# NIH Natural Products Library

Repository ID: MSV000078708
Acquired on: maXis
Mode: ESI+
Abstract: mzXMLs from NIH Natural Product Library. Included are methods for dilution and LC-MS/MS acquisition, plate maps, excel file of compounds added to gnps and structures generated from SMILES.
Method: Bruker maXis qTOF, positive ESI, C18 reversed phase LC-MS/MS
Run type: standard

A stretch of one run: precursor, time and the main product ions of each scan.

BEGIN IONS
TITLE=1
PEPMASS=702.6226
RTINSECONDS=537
226.953 100
158.960 39
122.098 29
474.298 25
123.104 22
375.172 22
163.115 21
364.916 20
230.932 20
265.963 20
END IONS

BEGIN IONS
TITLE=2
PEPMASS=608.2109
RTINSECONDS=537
317.053 100
605.419 96
335.071 90
606.593 73
565.271 72
129.989 68
255.231 66
606.410 66
226.952 59
564.249 53
END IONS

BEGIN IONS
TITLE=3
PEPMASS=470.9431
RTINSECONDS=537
172.116 100
116.052 66
173.114 36
469.304 19
467.796 19
469.105 17
241.067 16
468.360 16
128.134 15
323.121 15
END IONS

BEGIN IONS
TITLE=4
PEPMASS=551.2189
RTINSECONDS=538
296.322 100
481.253 85
158.970 72
159.105 70
184.116 66
482.249 66
549.356 63
549.393 63
488.770 59
177.047 58
END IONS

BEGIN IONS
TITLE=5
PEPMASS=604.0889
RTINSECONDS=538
333.066 100
315.055 85
563.267 85
335.071 81
565.272 71
602.360 70
191.142 53
475.311 52
317.041 50
226.948 48
END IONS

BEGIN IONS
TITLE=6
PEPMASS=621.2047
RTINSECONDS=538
333.066 100
335.067 86
317.048 65
315.058 64
521.216 56
522.233 54
619.429 51
523.226 42
226.954 38
336.067 34
END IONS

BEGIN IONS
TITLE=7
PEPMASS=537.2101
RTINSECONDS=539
226.954 100
199.091 75
107.972 67
129.986 62
126.065 61
239.232 59
369.205 59
426.824 59
158.960 58
491.268 54
END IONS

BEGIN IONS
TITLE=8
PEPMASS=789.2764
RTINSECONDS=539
786.611 100
226.948 98
279.089 98
233.077 95
122.092 71
280.087 67
297.090 66
786.061 66
265.961 65
226.256 55
END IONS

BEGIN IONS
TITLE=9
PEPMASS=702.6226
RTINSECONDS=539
226.949 100
158.964 31
699.475 15
669.456 13
673.921 11
698.513 10
631.335 9
665.428 9
159.965 9
345.113 9
END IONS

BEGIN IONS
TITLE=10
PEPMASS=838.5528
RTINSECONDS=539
226.950 100
158.962 27
362.924 22
430.914 22
196.081 13
216.101 12
173.079 11
378.846 11
435.785 10
379.951 10
END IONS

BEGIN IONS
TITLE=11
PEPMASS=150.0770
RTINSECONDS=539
134.094 100
120.086 69
121.087 58
106.064 53
107.077 48
END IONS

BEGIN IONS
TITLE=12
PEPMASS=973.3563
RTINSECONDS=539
226.949 100
430.911 47
248.117 29
158.968 24
498.910 24
877.638 23
217.085 22
305.101 21
310.836 21
362.925 21
END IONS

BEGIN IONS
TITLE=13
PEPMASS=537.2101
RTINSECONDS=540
299.069 100
426.048 98
243.932 96
158.964 91
283.268 91
246.144 89
400.035 87
230.921 85
369.202 82
297.275 78
END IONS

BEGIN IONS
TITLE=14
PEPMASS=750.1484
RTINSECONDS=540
709.380 100
711.379 52
710.381 36
712.380 20
693.349 19
695.345 12
694.349 8
653.317 6
226.952 4
631.426 4
END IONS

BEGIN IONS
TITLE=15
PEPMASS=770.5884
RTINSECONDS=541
226.950 100
362.923 25
457.846 14
158.971 13
221.098 13
177.917 11
736.912 11
582.232 11
705.385 10
265.962 10
END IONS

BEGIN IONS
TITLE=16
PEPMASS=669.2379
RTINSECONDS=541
158.961 100
283.262 84
311.296 62
226.951 57
537.380 57
312.295 49
175.130 29
155.055 28
640.425 27
667.415 27
END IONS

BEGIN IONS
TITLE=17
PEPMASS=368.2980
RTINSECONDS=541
204.859 100
246.095 95
283.264 84
324.307 81
324.332 67
323.118 63
324.364 63
282.278 61
352.145 58
349.420 56
END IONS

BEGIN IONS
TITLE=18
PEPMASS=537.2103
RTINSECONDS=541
369.206 100
129.983 64
118.918 51
95.092 50
158.961 50
398.102 47
267.847 46
136.933 44
535.330 43
331.184 42
END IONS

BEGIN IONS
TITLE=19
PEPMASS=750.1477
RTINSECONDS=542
709.378 100
711.377 72
710.379 51
693.345 28
712.375 19
694.349 12
695.345 10
653.311 8
487.184 5
656.310 5
END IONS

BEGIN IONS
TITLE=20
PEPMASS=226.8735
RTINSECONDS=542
197.107 100
185.112 67
209.109 53
225.099 51
184.105 49
225.128 48
210.107 45
196.106 43
195.108 41
166.063 39
END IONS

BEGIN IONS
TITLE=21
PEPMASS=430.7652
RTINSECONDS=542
311.289 100
158.964 63
227.954 32
309.280 32
177.079 29
194.971 28
226.945 26
310.275 26
312.325 26
182.897 24
END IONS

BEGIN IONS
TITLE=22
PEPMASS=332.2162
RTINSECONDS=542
332.221 100
260.023 58
240.264 56
254.252 51
123.100 44
241.274 44
330.269 38
243.074 19
261.150 18
240.774 12
END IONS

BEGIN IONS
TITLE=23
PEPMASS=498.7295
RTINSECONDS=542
158.965 100
226.948 49
201.127 30
116.049 28
496.820 26
377.268 25
460.370 21
252.864 20
284.274 20
367.181 18
END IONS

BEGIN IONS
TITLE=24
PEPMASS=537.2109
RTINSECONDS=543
369.205 100
172.112 64
534.663 63
401.146 62
281.082 60
493.145 60
504.896 60
158.964 58
179.975 58
425.457 57
END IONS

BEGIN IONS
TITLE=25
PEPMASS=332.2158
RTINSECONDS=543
240.270 100
241.267 44
129.981 38
102.076 36
289.076 36
240.969 33
315.185 28
119.090 27
197.977 27
315.122 27
END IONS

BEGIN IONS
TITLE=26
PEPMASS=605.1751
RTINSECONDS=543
537.395 100
538.395 43
539.388 14
129.989 13
226.940 11
603.413 9
563.860 8
200.944 7
595.076 7
265.952 6
END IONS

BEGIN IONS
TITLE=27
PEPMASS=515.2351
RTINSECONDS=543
143.016 100
115.023 97
158.967 58
105.003 55
133.033 54
123.117 47
455.226 44
175.951 43
288.714 43
161.022 42
END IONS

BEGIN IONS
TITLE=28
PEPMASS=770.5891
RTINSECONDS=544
226.951 100
158.966 27
362.917 12
362.986 12
159.975 11
109.082 10
410.782 10
115.118 9
194.094 9
256.999 8
END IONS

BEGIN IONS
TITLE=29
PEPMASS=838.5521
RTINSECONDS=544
226.950 100
158.963 29
362.928 28
430.924 25
538.402 12
799.739 11
294.944 10
387.253 9
197.799 9
228.959 8
END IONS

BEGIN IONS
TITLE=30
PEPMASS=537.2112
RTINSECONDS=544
369.206 100
128.954 69
371.209 60
485.876 55
370.209 54
119.875 53
209.077 53
145.013 52
314.872 51
283.082 50
END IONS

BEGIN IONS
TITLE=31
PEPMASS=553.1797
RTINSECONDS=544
550.631 100
313.184 35
551.632 33
551.411 31
526.126 24
139.073 21
339.888 21
551.357 19
397.330 18
488.126 18
END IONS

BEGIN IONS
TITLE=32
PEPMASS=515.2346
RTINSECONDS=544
143.018 100
115.023 83
106.964 34
252.869 30
410.308 30
144.022 29
301.215 27
122.097 27
457.375 27
226.956 26
END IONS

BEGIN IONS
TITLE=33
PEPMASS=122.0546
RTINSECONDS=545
107.073 100
106.067 54
108.074 21
120.083 21
107.966 7
102.024 3
END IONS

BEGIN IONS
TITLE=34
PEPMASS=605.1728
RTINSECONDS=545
537.393 100
538.397 34
540.411 8
603.458 7
539.411 4
317.065 4
133.088 4
197.977 4
476.955 4
184.098 3
END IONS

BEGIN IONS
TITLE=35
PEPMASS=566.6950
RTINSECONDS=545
226.951 100
158.963 73
564.380 28
299.263 23
263.156 21
331.215 20
373.252 20
362.935 19
353.188 19
505.358 18
END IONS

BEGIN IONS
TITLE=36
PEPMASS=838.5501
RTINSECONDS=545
226.951 100
158.965 63
227.958 30
252.869 27
430.906 22
294.940 20
362.924 19
265.272 17
184.892 17
415.062 16
END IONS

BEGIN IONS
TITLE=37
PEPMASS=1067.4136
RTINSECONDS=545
553.367 100
313.179 62
554.374 43
537.394 39
555.385 22
552.417 20
538.392 19
362.925 18
551.415 17
551.353 11
END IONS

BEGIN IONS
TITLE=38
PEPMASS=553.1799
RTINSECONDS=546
313.178 100
551.633 70
134.022 41
298.347 38
550.627 33
258.786 30
370.219 29
546.609 27
436.983 26
409.371 26
END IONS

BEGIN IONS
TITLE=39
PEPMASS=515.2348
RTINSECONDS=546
143.015 100
115.021 45
144.020 40
513.425 32
513.329 31
311.293 30
326.245 30
121.002 29
136.013 29
116.019 28
END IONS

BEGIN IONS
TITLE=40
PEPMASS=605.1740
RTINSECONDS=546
537.393 100
538.393 45
539.394 13
518.814 4
369.199 4
583.413 4
511.590 3
158.965 3
420.218 3
298.911 3
END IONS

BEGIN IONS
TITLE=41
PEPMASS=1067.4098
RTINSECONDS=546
553.372 100
554.372 36
551.408 35
537.391 29
313.182 22
555.373 20
552.413 12
314.185 10
556.369 9
538.389 8
END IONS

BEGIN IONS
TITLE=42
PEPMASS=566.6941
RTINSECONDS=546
226.951 100
158.964 84
564.378 48
227.960 45
563.373 43
172.980 40
283.258 36
481.293 36
564.291 36
129.984 34
END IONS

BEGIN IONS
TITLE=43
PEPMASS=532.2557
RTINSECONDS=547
143.016 100
115.022 19
144.016 12
104.997 11
142.961 11
161.018 11
226.947 11
158.962 10
109.102 9
355.116 9
END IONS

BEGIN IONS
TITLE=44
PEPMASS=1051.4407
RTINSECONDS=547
537.395 100
538.398 39
539.395 11
END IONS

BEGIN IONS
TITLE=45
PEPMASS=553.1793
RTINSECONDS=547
551.625 100
550.632 53
500.487 40
299.365 38
453.305 36
551.434 33
324.264 30
550.122 26
438.974 25
361.176 24
END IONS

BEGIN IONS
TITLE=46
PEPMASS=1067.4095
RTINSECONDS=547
553.371 100
554.371 47
555.373 30
551.407 30
537.397 28
313.179 19
538.397 18
552.408 8
226.954 7
539.382 7
END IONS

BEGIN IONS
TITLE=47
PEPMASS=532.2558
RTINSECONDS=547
143.017 100
161.026 26
133.036 26
115.018 14
146.018 14
152.990 14
226.955 14
144.019 13
163.143 13
483.378 12
END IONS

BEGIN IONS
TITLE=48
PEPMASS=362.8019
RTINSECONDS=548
158.964 100
226.949 52
171.851 51
268.296 48
269.309 40
261.128 34
345.143 33
159.063 18
328.268 15
178.227 5
END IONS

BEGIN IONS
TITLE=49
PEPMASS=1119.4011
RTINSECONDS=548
537.394 100
538.398 38
539.390 15
540.394 4
362.922 3
END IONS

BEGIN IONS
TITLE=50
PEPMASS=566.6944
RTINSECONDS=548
158.964 100
226.949 92
563.372 71
564.385 50
542.970 32
436.979 27
544.427 25
563.562 25
564.626 24
259.074 23
END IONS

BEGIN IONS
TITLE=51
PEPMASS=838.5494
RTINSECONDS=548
226.951 100
362.927 23
158.965 22
228.953 11
430.905 9
431.918 8
158.925 7
732.913 7
333.176 7
537.398 7
END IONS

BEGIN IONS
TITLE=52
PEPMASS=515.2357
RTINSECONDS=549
143.017 100
115.022 29
161.030 12
133.033 11
513.268 8
105.002 8
455.401 8
145.014 7
114.873 7
97.915 7
END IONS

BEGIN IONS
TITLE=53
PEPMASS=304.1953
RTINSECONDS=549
212.237 100
116.054 39
263.149 33
213.238 28
274.923 18
END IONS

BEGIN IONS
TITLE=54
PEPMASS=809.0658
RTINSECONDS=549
226.953 100
158.964 95
537.394 47
227.958 27
538.396 20
265.080 16
332.952 16
805.520 14
537.333 13
227.204 13
END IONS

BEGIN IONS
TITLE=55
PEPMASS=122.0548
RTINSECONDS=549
106.064 100
107.073 87
108.076 34
120.074 33
97.070 32
END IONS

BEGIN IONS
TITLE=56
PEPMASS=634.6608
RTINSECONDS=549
226.950 100
158.963 92
631.435 24
227.946 20
236.174 19
354.315 17
569.324 16
604.851 16
570.669 16
122.098 15
END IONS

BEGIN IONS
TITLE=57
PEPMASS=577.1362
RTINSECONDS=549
240.960 100
242.960 55
222.949 38
168.937 35
575.376 31
411.137 28
409.142 27
243.960 22
241.962 20
222.976 16
END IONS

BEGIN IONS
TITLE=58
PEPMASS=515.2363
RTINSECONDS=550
143.017 100
115.021 36
144.024 19
105.002 14
133.032 12
161.026 7
143.049 5
160.895 5
145.012 5
115.965 5
END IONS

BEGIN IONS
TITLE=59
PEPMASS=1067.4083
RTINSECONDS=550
553.369 100
554.371 26
555.368 14
313.177 11
537.390 9
556.367 6
551.416 6
538.386 5
314.184 4
226.950 3
END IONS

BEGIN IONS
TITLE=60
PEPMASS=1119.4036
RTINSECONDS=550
537.393 100
538.397 38
539.396 17
226.951 3
232.970 3
471.101 3
371.200 2
423.182 2
416.209 2
422.424 2
END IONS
